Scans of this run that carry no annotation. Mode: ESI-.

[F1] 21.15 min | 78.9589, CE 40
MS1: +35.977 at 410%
mz	78.9188	78.9589
RelativeIntensity	4	100

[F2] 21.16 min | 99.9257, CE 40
mz	50.9072	58.0296	69.9675	99.9257
RelativeIntensity	3	14	2	100

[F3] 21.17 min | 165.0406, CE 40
mz	74.9906	79.9573	91.0220	121.0293	149.0094	165.0410
RelativeIntensity	8	12	4	18	100	17

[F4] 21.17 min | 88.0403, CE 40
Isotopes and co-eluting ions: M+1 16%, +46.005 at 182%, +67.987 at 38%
mz	54.1733	55.1494	56.3055	60.1561	64.3656	88.0403
RelativeIntensity	8	8	8	7	8	100

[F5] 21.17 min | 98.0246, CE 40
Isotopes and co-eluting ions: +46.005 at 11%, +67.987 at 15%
mz	70.0296	83.8990	98.0246
RelativeIntensity	7	2	100

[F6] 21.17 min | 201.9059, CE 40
mz	99.9257	116.9284
RelativeIntensity	6	100

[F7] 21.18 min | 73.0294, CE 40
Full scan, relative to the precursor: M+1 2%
mz	72.9927	73.0294
RelativeIntensity	1	100

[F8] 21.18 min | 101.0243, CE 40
mz	57.0342	101.0246
RelativeIntensity	100	80

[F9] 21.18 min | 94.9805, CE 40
mz	77.9695	78.9589
RelativeIntensity	100	19

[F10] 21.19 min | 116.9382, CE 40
mz	99.9257
RelativeIntensity	100

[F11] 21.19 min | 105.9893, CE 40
mz	59.9963	64.0192	65.0144	78.9590	105.9893
RelativeIntensity	49	16	20	100	5

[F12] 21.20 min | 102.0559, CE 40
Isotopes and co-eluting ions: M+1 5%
mz	61.9881	73.0294	91.0487	100.0405	102.0559
RelativeIntensity	13	23	7	9	100

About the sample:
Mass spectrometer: Thermo Q Exactive HF-X Orbitrap
Study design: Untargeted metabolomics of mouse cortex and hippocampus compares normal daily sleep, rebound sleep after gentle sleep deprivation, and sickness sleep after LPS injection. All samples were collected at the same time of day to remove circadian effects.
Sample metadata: method: data-dependent MS/MS, negative mode; run type: pooled QC; chromatography: HILIC; SeQuant ZIC- pHILIC (150 x 2.1mm,5um); material: Brain
Project: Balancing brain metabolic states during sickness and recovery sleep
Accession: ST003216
